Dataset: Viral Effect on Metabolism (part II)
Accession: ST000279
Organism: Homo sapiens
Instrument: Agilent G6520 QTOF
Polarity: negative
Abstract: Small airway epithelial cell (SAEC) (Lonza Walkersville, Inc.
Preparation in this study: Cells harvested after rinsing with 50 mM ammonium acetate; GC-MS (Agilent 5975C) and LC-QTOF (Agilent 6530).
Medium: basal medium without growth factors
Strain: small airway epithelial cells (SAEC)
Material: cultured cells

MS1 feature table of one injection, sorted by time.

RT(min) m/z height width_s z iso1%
10.20 489.293 7.7e2 16 - -
10.20 186.976 7.7e2 22 - -
10.21 156.951 1.3e3 48 - -
10.23 269.044 1.2e3 129 - -
10.23 258.920 9.0e2 14 - -
10.23 156.988 8.5e2 30 - -
10.23 269.244 8.3e2 12 - -
10.25 351.090 9.7e2 18 - -
10.25 325.185 9.4e2 34 - -
10.25 372.112 9.0e2 55 - -
10.25 262.072 8.4e2 9 - -
10.25 352.035 7.9e2 54 - -
10.26 461.284 1.3e3 19 - -
10.26 608.382 1.0e3 27 - -
10.26 472.251 8.0e2 39 - -
10.28 390.249 9.4e2 11 - -
10.30 316.062 9.9e2 65 - -
10.30 318.147 8.9e2 81 - -
10.31 344.982 1.0e3 21 - -
10.33 156.956 1.1e3 15 - -
10.33 174.959 8.7e2 9 - -
10.33 185.152 8.7e2 20 - -
10.35 271.013 1.0e3 9 - -
10.35 391.230 7.5e2 10 - -
10.38 345.089 1.7e3 71 - -
10.38 706.993 9.4e2 43 - -
10.38 263.103 8.8e2 13 - -
10.38 201.027 7.5e2 31 - -
10.40 334.140 8.9e2 11 - -
10.40 386.820 8.0e2 9 - -
10.41 365.258 1.0e3 6 - -
10.41 388.134 9.3e2 32 - -
10.41 446.267 8.9e2 21 - -
10.43 207.199 8.3e2 45 - -
10.43 261.125 8.2e2 60 - -
10.43 377.194 7.9e2 23 - -
10.45 194.983 9.5e2 14 - -
10.45 289.073 9.5e2 11 - -
10.46 365.251 1.1e3 10 - -
10.46 434.289 1.0e3 8 - -
10.46 196.996 7.7e2 10 - -
10.48 448.262 1.0e3 70 - -
10.48 176.931 7.6e2 7 - -
10.48 514.296 7.6e2 18 - -
10.50 291.097 1.0e3 16 - -
10.50 198.965 7.8e2 24 - -
10.51 276.048 9.9e2 28 - -
10.51 271.009 9.6e2 6 - -
10.51 156.985 8.8e2 5 - -
10.51 470.257 8.6e2 7 - -
10.51 317.095 8.6e2 29 - -
10.51 262.073 8.0e2 8 - -
10.51 318.151 7.9e2 6 - -
10.55 174.955 1.2e3 73 - -
10.56 248.049 1.2e3 28 - -
10.56 351.093 1.0e3 15 - -
10.56 116.998 9.0e2 10 - -
10.56 388.817 7.4e2 6 - -
10.58 390.253 1.1e3 16 - -
10.58 312.989 8.3e2 13 - -
10.60 432.263 1.4e3 66 - -
10.60 463.283 9.4e2 49 - -
10.60 196.995 9.1e2 16 - -
10.60 142.020 8.4e2 18 - -
10.60 475.301 8.0e2 5 - -
10.61 881.025 1.1e3 16 - -
10.61 194.983 1.1e3 6 - -
10.61 327.015 1.0e3 13 - -
10.61 347.011 8.9e2 21 - -
10.63 210.915 7.9e2 13 - -
10.65 176.928 7.8e2 30 - -
10.66 263.044 1.3e3 13 - -
10.66 334.143 8.5e2 12 - -
10.68 394.976 1.0e3 10 - -
10.68 261.129 9.7e2 12 - -
10.70 269.043 1.6e3 96 - -
10.70 461.289 1.2e3 48 - -
10.70 609.352 9.7e2 9 - -
10.70 694.954 7.5e2 26 - -
10.71 165.020 1.3e3 69 - -
10.71 291.101 1.1e3 6 - -
10.71 448.268 1.1e3 9 - -
10.71 194.986 9.8e2 11 - -
10.71 234.048 9.0e2 17 - -
10.71 419.242 7.5e2 20 - -
10.73 344.983 9.7e2 15 - -
10.73 388.813 9.2e2 89 - -
10.73 287.101 8.1e2 14 - -
10.73 294.902 7.4e2 23 - -
10.75 487.281 1.2e3 22 - -
10.75 244.984 8.6e2 20 - -
10.75 347.085 8.4e2 7 - -
10.75 237.089 8.3e2 6 - -
10.76 289.072 1.1e3 8 - -
10.76 603.349 7.4e2 13 - -
10.80 470.253 1.4e3 20 - -
10.80 463.287 1.0e3 10 - -
10.80 262.075 9.6e2 18 - -
10.80 580.963 8.3e2 33 - -
10.80 417.266 8.0e2 35 - -
